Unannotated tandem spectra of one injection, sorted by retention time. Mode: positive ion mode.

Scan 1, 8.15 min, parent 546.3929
mz,intensity
133.0845,12
239.1451,35
334.0970,8
449.3817,100
450.3900,26
466.4067,35
467.4144,20
471.3682,10
526.4771,8
543.4205,9

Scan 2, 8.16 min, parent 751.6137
mz,intensity
115.1117,96
173.1519,100
231.1967,65
256.1593,65
269.7243,50
272.1918,50
617.3477,58
743.5566,60
749.4265,81
749.4799,58

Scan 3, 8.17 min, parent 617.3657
mz,intensity
117.0911,47
125.9356,45
199.0848,43
214.1614,50
239.0801,64
243.1211,55
497.3820,100
513.3745,45
538.4665,86
539.4705,66

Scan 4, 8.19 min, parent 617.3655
mz,intensity
135.1175,25
187.0973,26
227.1964,25
347.2777,27
497.3707,45
537.4345,28
538.4660,100
539.4648,59
572.4201,33
615.4472,66

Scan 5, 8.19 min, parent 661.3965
mz,intensity
142.9383,33
239.0844,44
538.4666,36
541.4076,100
542.4071,31
557.4050,42
616.4471,37
650.9763,37
651.4777,38
659.4883,44

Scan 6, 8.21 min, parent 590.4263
mz,intensity
283.1712,8
299.2976,15
365.1373,6
493.4089,57
494.4128,28
510.4367,100
511.4388,19
512.4380,9
515.3927,17
588.3854,6

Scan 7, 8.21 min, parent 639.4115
mz,intensity
243.1636,3
358.2633,3
515.3896,28
516.3882,12
559.4169,100
560.4211,30
561.4259,12
595.4380,4
629.4554,4
637.4613,3

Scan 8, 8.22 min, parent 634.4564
mz,intensity
199.1672,5
217.0924,5
327.2043,7
537.4371,33
538.4376,15
539.4462,5
554.4603,100
555.4647,51
556.4655,5
559.4222,24

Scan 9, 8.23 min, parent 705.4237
mz,intensity
265.0991,21
337.0997,22
365.1331,68
405.2920,21
582.4946,25
585.4393,100
586.4382,83
604.4492,28
625.4325,21
702.5127,23

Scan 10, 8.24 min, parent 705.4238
mz,intensity
239.0862,16
265.1038,10
365.1357,23
366.1339,16
541.4045,12
585.4340,100
586.4379,31
587.4380,10
605.4490,13
620.4071,10

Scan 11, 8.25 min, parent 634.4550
mz,intensity
97.1025,7
226.9566,7
537.4371,23
538.4313,15
539.4351,9
554.4611,100
555.4677,44
556.4744,21
559.4197,15
631.4958,10

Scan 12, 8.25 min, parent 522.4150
mz,intensity
173.1534,56
231.1933,39
510.8889,100
511.3910,58
511.8908,59
513.3698,66
513.8733,34
519.4019,56
519.9064,60
520.4086,30

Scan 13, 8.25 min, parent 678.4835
mz,intensity
327.7855,7
337.1024,11
338.1006,6
365.1365,17
366.1380,9
581.4524,14
598.4866,100
599.4968,23
600.4829,12
603.4451,12

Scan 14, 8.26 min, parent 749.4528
mz,intensity
115.1124,26
173.1542,54
227.2023,24
231.1938,45
327.7695,29
629.4577,100
630.4630,65
631.4692,26
661.3451,26
743.5626,32

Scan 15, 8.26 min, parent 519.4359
mz,intensity
115.1118,22
173.1538,46
231.1953,19
243.1745,28
269.7184,22
510.8928,100
511.3941,91
511.8965,21
513.3693,44
513.8682,21

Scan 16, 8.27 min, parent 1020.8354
mz,intensity
115.1116,42
117.0903,36
173.1506,62
176.1479,27
231.1983,100
289.2378,79
291.2163,52
1000.1289,27
1003.7451,77
1004.7537,24

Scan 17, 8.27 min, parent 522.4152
mz,intensity
115.1111,26
173.1529,50
243.1757,28
510.8927,100
511.3929,94
513.3721,78
513.8705,37
519.4025,54
519.9072,50
520.4080,38

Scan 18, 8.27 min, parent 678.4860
mz,intensity
337.1036,15
352.2115,9
365.1344,32
366.1391,19
581.4628,19
582.4726,10
598.4865,100
599.4895,33
600.4962,21
603.4445,13

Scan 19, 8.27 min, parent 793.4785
mz,intensity
221.0792,23
367.1459,25
398.1907,23
673.4868,100
674.4843,80
692.4977,23
693.5050,25
705.3989,51
706.3694,37
791.5920,23

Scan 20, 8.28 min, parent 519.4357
mz,intensity
115.1112,21
173.1538,34
214.1570,11
231.1963,19
243.1755,16
510.8921,100
511.3930,57
511.8935,14
513.3683,29
513.8688,19

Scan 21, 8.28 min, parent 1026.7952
mz,intensity
103.1011,13
174.1614,13
231.1911,19
391.3333,14
583.3327,13
773.4882,14
1021.7699,23
1022.7818,100
1023.7846,61
1024.7737,20

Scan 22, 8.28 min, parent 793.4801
mz,intensity
201.1671,19
507.3706,25
673.4847,100
674.4869,56
675.4871,23
691.5007,23
692.4955,53
705.3938,18
706.3967,30
791.5823,31

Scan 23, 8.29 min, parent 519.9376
mz,intensity
115.1115,18
173.1533,38
231.1943,12
243.1767,15
269.7200,17
510.8912,100
511.3940,56
511.8942,28
513.3712,34
513.8692,29

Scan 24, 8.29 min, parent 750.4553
mz,intensity
159.1411,12
173.1514,21
231.1952,14
233.1770,18
249.2191,12
283.1123,16
298.7401,12
347.2794,13
629.4559,100
630.4600,40

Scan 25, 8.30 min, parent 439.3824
mz,intensity
107.0863,64
108.0910,62
135.1186,100
137.0889,59
144.0945,57
149.0967,98
149.1304,62
187.1400,59
192.9373,55
238.2231,55

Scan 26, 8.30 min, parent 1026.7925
mz,intensity
173.1605,19
175.1558,12
231.1964,11
726.4523,11
737.5222,12
1020.7501,11
1021.7770,55
1022.7805,100
1023.7841,53
1024.7882,23

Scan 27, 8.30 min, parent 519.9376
mz,intensity
115.1109,20
173.1530,54
231.1939,20
233.1751,15
269.7184,18
510.8914,100
511.3931,68
511.8946,25
513.3698,42
513.8715,30

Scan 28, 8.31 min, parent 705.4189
mz,intensity
163.0746,22
239.1661,20
243.1201,18
265.1048,19
365.1333,56
366.1421,26
430.8874,19
585.4323,100
586.4414,31
625.5010,26

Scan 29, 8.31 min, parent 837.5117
mz,intensity
328.2742,16
629.4510,29
714.5738,21
717.5047,100
718.5194,46
719.5087,23
736.5223,18
737.5302,26
749.4165,18
757.5585,16

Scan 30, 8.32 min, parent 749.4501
mz,intensity
115.1122,26
173.1512,71
241.1965,26
243.1177,29
287.1468,25
361.2686,25
629.4595,100
630.4577,56
631.4669,28
669.4387,25

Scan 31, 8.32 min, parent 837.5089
mz,intensity
199.1306,33
473.1389,48
617.4492,32
692.5095,28
715.5723,37
717.5118,89
718.5187,57
735.5291,28
736.5209,100
737.5239,91

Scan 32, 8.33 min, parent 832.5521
mz,intensity
145.1225,7
717.5065,18
731.5671,9
732.5522,7
732.5975,7
735.5216,100
736.5250,30
737.5306,16
738.5416,10
749.4316,10

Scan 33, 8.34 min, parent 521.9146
mz,intensity
115.1110,41
173.1531,71
243.1758,31
510.8944,76
511.3943,93
511.8931,34
513.3692,80
513.8701,46
519.4048,100
519.9058,42

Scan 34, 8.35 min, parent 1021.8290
mz,intensity
101.0962,29
115.1080,25
117.0885,28
159.1430,29
173.1519,100
174.1586,44
347.2826,28
407.2191,32
1004.7086,35
1018.7782,28

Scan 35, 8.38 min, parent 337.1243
mz,intensity
106.0634,54
107.9637,60
134.0955,100
135.1152,60
155.1802,71
248.2503,63
296.3330,60
312.8667,57
319.8257,57
335.1222,40

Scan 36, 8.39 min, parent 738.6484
mz,intensity
145.1233,100
215.1250,14
217.1808,39
218.1762,12
289.2377,34
328.7691,13
337.1096,14
361.2982,24
433.3507,19
721.5800,23

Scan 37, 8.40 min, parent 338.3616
mz,intensity
97.1022,37
142.1229,37
156.1364,30
195.1779,37
198.1949,34
212.2019,32
226.2120,32
282.2767,32
290.2364,37
321.3123,100

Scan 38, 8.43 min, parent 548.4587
mz,intensity
117.0891,13
173.1554,30
175.1353,12
214.1565,11
231.1935,17
539.9116,100
540.4141,51
540.9152,18
542.3942,22
542.8915,20

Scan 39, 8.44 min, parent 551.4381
mz,intensity
173.1536,41
231.1943,27
539.9150,66
540.4159,74
540.9172,45
542.3873,73
543.3976,24
548.4271,81
548.9276,100
549.4303,43

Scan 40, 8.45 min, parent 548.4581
mz,intensity
115.1119,15
173.1529,27
270.2209,10
298.7395,13
539.9128,100
540.4158,65
540.9161,20
541.4186,10
542.3900,24
542.8898,9

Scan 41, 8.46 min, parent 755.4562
mz,intensity
175.1335,6
181.9553,5
214.1519,11
301.2245,6
330.7367,6
360.2765,6
365.1358,100
366.1372,22
367.1423,5
752.5823,6

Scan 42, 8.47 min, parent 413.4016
mz,intensity
131.0852,23
144.0884,25
159.1165,34
161.1294,24
175.1486,30
177.1265,48
213.1691,27
395.3671,100
396.3767,25
411.3631,38

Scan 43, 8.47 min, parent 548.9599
mz,intensity
115.1116,29
117.0911,17
173.1539,41
231.1967,19
269.7177,17
539.9147,100
540.4146,77
540.9184,32
542.3919,32
542.8921,28

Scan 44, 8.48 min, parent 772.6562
mz,intensity
116.0871,42
116.1149,42
133.0856,100
211.2415,49
214.1089,43
310.1927,42
377.8011,43
437.8695,45
576.8732,42
755.5836,43

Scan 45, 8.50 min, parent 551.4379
mz,intensity
173.1533,41
231.1954,27
539.9126,41
540.4151,66
540.9154,30
542.3904,47
542.8909,28
548.4272,74
548.9266,100
549.4300,32

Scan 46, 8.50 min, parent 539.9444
mz,intensity
115.1116,54
117.0910,42
173.1532,100
185.1340,25
214.1543,28
231.1951,41
233.1747,34
243.1764,29
269.7184,49
298.7409,47

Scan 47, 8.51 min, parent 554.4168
mz,intensity
173.1545,19
214.1540,17
272.1966,16
542.3893,22
542.8925,22
543.3952,20
550.9048,80
551.4059,100
551.9081,63
552.4091,33

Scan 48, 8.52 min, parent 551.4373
mz,intensity
173.1534,55
231.1946,33
539.9125,81
540.4149,83
540.9150,48
542.3902,50
542.8936,32
548.4271,100
548.9287,86
549.4278,37

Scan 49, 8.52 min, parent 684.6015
mz,intensity
133.0845,63
177.1098,74
221.1389,80
227.2023,61
262.1924,43
341.3398,54
385.3643,65
444.3374,44
667.5378,100
668.5472,78

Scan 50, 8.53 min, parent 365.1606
mz,intensity
145.0268,100
199.1644,58
320.2418,53
362.1671,44
363.2099,56

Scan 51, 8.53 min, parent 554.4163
mz,intensity
214.1535,21
243.1758,14
330.2395,11
542.3943,21
542.8937,25
543.3924,12
550.9048,66
551.4055,100
551.9115,93
552.4117,24

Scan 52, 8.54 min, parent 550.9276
mz,intensity
115.1111,35
117.0907,20
173.1539,100
175.1323,17
185.1333,27
214.1540,34
231.1959,35
233.1756,22
243.1754,29
289.2371,20

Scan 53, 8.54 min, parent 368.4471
mz,intensity
123.1202,38
227.1275,27
325.2065,27
331.1419,27
365.1316,21
366.1396,100

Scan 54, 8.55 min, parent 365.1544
mz,intensity
151.0987,51
184.8957,68
214.9710,51
243.0994,100

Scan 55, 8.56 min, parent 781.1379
mz,intensity
97.0653,62
117.0907,64
131.1057,62
175.1362,80
255.2344,100
290.2398,59
337.1046,85
772.6096,69
778.5769,59
778.6407,62

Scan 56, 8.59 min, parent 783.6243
mz,intensity
117.0939,9
192.9456,8
270.2156,8
291.2127,8
662.4666,8
780.5952,47
781.0956,100
781.5930,41
781.7014,8
782.0920,36

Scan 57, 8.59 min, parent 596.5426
mz,intensity
133.0881,21
177.1129,25
221.1415,20
233.1716,17
327.2057,23
341.3411,15
579.4836,100
580.3785,16
580.4861,44
581.4893,16

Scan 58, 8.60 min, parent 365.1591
mz,intensity
242.9132,38
243.1000,100
247.1301,48
291.2058,50

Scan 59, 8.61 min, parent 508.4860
mz,intensity
133.0876,12
177.1098,8
221.1361,7
239.1462,34
253.2886,6
341.3425,11
385.3717,8
491.4298,100
492.4317,38
493.4427,6

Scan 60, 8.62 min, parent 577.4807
mz,intensity
115.1116,47
117.0904,30
173.1553,49
175.1371,40
272.2021,40
568.9349,82
569.4312,100
569.9356,42
571.4050,32
571.9219,32

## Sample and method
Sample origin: Homo sapiens
Mass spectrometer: maXis
Study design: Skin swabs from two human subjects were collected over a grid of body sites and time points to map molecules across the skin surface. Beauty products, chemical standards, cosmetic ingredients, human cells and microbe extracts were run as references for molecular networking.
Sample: material: skin swab
Project: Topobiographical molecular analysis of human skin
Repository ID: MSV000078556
